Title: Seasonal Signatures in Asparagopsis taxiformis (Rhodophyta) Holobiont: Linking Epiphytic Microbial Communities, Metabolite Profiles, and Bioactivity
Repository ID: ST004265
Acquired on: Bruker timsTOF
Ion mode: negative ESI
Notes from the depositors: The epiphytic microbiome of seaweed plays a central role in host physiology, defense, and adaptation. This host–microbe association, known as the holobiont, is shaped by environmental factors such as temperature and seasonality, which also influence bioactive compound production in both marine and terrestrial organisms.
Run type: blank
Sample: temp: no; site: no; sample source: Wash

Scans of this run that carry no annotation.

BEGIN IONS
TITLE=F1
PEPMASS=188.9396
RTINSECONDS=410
126.9049 999
END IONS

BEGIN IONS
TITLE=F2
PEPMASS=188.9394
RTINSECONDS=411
100.9320 145
126.9055 999
END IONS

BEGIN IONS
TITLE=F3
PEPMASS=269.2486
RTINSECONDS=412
269.2506 999
END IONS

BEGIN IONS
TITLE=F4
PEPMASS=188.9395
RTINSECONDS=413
126.9052 999
END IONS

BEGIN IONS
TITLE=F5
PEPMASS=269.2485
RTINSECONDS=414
188.9428 196
269.2463 999
END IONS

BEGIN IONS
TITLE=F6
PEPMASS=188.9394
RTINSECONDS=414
126.9044 999
END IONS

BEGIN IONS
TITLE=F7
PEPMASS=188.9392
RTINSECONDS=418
126.9039 999
188.9377 157
END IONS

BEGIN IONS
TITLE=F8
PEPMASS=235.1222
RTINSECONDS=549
172.8375 708
235.1214 999
END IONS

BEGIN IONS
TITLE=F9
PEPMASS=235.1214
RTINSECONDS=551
177.0903 999
207.1402 736
END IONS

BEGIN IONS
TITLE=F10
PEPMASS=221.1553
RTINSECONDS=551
156.9422 674
221.1554 999
END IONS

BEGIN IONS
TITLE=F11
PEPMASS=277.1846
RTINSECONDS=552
154.9249 698
198.9097 735
277.1857 999
END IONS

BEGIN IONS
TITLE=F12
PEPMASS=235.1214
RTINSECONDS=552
147.0114 716
177.0926 923
235.1186 999
END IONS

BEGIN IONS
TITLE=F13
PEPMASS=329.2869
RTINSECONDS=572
269.2521 88
311.2737 123
329.2885 999
END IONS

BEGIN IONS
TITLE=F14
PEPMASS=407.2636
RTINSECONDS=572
137.0248 91
152.9676 129
389.2548 999
390.2614 110
407.2652 515
END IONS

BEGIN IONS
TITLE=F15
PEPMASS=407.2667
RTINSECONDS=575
389.2538 999
390.2589 381
407.2635 311
END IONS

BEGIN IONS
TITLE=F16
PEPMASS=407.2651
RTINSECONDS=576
389.2533 999
390.2565 308
407.2665 246
END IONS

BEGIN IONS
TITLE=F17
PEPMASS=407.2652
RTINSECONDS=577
199.0981 68
389.2559 999
390.2566 365
391.2561 60
407.2608 271
END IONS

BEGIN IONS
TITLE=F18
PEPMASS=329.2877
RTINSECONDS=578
115.0606 50
156.9400 48
180.9279 52
246.8952 60
269.2470 188
311.2776 133
313.2562 55
329.2890 999
END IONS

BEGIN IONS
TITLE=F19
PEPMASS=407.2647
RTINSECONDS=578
389.2538 999
390.2560 677
407.2664 388
END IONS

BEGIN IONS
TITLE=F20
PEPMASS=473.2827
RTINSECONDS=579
473.2798 999
473.3849 813
END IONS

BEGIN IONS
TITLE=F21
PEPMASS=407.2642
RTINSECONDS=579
389.2545 999
390.2600 265
407.2673 206
END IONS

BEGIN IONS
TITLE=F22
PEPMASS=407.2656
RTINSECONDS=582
152.9666 51
389.2539 999
390.2585 209
407.2647 285
END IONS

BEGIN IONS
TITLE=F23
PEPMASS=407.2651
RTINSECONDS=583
152.9693 107
389.2554 999
390.2576 460
390.2927 82
391.2546 94
407.2637 326
END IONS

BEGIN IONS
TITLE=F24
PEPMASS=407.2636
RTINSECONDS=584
389.2552 999
390.2570 279
391.2557 79
407.2668 228
END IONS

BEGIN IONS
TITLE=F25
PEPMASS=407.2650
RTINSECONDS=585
389.2541 999
390.2600 257
391.2515 134
407.2647 518
END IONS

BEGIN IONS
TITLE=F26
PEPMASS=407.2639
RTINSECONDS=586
389.2552 999
390.2551 290
391.2550 100
407.2663 300
END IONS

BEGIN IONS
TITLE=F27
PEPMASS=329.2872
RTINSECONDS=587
269.2452 27
312.7041 40
313.2565 86
329.2877 999
END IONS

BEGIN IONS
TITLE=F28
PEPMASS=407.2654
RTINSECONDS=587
367.4270 67
389.2547 999
390.2575 420
407.2655 259
END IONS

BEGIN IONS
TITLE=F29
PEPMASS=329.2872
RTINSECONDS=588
188.9428 31
311.2818 48
313.2572 118
329.2887 999
END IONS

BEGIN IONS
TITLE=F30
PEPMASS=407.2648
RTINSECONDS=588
152.9655 59
389.2548 999
390.2577 207
391.2556 100
407.2663 327
END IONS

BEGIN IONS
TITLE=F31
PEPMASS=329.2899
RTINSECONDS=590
188.9409 44
311.2763 58
313.2568 92
314.2554 32
329.2873 999
END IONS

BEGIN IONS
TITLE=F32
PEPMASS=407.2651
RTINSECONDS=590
389.2542 999
390.2434 83
390.2595 175
391.2451 50
407.2619 318
END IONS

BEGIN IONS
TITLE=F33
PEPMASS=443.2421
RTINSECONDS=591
365.1674 866
425.1176 999
END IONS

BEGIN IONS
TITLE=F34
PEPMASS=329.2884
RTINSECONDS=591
163.8723 28
311.2769 118
313.2549 43
329.2884 999
END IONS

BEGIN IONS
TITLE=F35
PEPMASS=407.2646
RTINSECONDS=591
106.2885 37
389.2547 999
390.2586 181
407.2658 339
END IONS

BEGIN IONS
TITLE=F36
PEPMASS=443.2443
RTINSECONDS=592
365.1653 999
END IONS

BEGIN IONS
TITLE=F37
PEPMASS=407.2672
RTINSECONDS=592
152.9706 61
389.2538 999
390.2602 254
407.2662 390
END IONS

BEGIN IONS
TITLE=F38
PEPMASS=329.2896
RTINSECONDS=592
246.8978 67
311.2781 106
313.2556 85
329.2879 999
END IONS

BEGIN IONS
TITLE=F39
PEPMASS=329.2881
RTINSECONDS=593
221.1550 35
311.2794 88
312.2848 27
313.2586 71
314.2643 52
329.2889 999
END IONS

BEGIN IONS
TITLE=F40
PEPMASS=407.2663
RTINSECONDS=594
152.9671 53
226.7585 45
389.2549 999
390.2555 272
407.2649 387
END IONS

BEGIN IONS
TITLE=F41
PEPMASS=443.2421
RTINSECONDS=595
282.2463 622
365.1656 622
425.1310 999
END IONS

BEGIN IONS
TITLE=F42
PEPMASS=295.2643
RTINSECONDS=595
272.1610 158
295.2634 999
END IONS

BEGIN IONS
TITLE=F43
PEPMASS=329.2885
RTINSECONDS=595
311.2780 78
313.2561 102
329.2875 999
END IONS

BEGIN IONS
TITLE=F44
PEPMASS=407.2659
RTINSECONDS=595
327.1840 98
389.2538 999
390.2583 498
391.2500 111
391.2628 91
407.2659 676
END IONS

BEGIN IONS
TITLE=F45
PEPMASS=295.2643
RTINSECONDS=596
221.1483 134
295.2652 999
END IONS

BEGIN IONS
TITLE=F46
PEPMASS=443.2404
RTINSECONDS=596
365.1645 563
425.1288 999
END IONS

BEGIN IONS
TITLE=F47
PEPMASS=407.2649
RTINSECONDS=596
389.2546 999
390.2568 177
391.2565 36
407.2640 294
END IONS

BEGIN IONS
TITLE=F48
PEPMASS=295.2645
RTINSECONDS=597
188.9388 129
295.2659 999
END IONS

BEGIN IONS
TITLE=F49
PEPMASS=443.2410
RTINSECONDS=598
365.1636 999
366.1572 830
END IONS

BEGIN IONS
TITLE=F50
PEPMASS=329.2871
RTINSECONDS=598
283.2632 35
311.2774 176
313.2564 70
314.2615 33
329.2882 999
END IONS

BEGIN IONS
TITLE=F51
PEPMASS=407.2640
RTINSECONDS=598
152.9661 89
389.2550 999
390.2590 306
391.2515 62
407.2645 308
END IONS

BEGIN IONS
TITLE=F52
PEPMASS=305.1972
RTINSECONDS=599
219.0874 999
289.1635 643
290.1696 312
305.1963 255
END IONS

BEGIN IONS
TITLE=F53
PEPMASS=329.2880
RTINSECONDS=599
220.1433 30
236.1051 21
311.2678 37
311.2797 88
313.2579 65
329.2873 999
END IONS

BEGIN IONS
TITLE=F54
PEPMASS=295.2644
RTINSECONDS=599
295.2638 999
END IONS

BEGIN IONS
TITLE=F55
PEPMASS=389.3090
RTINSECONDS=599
329.2787 999
329.2893 845
END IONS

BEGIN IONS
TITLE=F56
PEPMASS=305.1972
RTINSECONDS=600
204.0223 195
219.0884 999
289.1554 164
289.1638 524
290.1716 173
305.1980 306
END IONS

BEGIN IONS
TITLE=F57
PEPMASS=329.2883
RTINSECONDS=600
236.0998 24
311.2793 57
313.2547 60
329.2888 999
END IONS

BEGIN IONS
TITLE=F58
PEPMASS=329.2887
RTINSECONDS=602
220.1465 26
221.1556 34
246.8967 42
311.2780 70
312.2853 23
313.2544 65
314.2607 46
329.2888 999
END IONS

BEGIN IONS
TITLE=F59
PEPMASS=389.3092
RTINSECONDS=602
329.2937 999
END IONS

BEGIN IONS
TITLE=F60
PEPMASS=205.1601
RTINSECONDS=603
205.1599 999
END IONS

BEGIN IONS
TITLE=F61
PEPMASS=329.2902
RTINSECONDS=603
283.2560 23
311.2779 66
312.2745 27
312.2859 23
313.2563 83
329.2891 999
END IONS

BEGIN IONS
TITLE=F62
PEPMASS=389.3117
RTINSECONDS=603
155.9870 883
329.2896 999
END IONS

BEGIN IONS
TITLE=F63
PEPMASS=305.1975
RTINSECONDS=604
160.8940 326
188.9407 367
219.0892 999
220.0910 380
289.1711 816
290.1579 428
290.1701 421
305.1987 619
END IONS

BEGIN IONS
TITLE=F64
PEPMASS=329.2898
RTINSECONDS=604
305.9034 21
311.2772 100
312.2741 23
313.2548 104
314.2589 30
329.2887 999
END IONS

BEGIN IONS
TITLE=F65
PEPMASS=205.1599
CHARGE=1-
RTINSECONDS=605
189.1268 64
205.1596 999
END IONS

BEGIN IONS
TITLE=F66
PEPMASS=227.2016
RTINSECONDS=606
227.2015 999
END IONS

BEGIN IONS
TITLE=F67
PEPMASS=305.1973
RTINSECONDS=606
219.0882 999
289.1674 318
290.1717 169
305.1972 359
END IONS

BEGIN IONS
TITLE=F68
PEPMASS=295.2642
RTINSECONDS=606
295.2651 999
END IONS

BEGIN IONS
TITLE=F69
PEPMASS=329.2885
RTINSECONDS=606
221.1534 27
236.0978 14
311.2741 28
313.2545 90
314.2589 16
329.2879 999
END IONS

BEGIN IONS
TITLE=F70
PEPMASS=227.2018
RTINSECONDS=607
227.2017 999
END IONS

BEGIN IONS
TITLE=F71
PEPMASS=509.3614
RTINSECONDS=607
126.9041 999
END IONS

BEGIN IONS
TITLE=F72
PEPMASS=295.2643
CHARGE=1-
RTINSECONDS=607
295.2651 999
END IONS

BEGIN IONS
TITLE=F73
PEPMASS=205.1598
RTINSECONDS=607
205.1390 28
205.1602 999
END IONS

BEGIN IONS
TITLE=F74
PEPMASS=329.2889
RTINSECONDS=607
112.9865 18
287.9769 17
311.2763 48
313.2586 71
329.2880 999
END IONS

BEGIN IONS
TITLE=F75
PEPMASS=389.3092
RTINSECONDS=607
329.2910 999
END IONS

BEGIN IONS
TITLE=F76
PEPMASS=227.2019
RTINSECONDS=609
227.2017 999
END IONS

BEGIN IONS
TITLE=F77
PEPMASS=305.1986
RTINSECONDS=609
219.0893 999
220.0872 491
289.1630 784
290.1707 182
END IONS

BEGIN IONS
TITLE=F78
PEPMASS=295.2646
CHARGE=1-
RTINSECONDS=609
186.3925 37
295.2648 999
END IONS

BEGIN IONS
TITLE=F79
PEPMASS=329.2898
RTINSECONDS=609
295.2445 22
311.2794 55
312.2801 48
313.2581 120
314.2570 19
315.2576 23
329.2881 999
END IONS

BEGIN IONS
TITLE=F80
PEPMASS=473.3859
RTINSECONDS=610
126.9055 99
394.2609 90
457.3561 122
473.3856 999
END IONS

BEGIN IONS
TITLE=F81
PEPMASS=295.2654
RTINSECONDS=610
277.2493 46
295.2637 999
END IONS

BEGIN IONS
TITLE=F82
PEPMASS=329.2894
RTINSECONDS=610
221.1511 20
311.2742 39
313.2437 26
313.2561 83
314.2547 22
329.2884 999
END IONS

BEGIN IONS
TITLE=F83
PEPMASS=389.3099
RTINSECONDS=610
295.2529 641
329.2881 999
END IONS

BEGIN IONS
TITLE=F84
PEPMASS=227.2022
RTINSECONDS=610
126.9059 999
227.2004 689
END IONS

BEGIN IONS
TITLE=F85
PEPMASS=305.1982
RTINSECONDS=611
145.0695 182
219.0854 874
220.0875 402
289.1676 346
305.1979 999
END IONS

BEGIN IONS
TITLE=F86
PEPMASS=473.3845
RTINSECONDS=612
473.3852 999
END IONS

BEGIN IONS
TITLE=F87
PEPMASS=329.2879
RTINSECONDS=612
193.1390 18
269.2499 30
295.2484 33
305.7299 19
311.2786 101
313.2579 97
314.2615 25
329.2890 999
END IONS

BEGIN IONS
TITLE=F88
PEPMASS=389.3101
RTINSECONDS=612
182.9227 754
329.2895 999
END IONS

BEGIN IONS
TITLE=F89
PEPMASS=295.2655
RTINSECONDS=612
116.9298 48
295.2647 999
END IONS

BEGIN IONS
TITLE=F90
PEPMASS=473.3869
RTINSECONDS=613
219.0895 145
387.2796 193
457.3575 142
473.3882 999
END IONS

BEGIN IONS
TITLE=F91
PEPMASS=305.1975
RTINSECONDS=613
143.0885 308
219.0896 999
220.0865 638
289.1653 611
290.1618 207
305.2011 457
END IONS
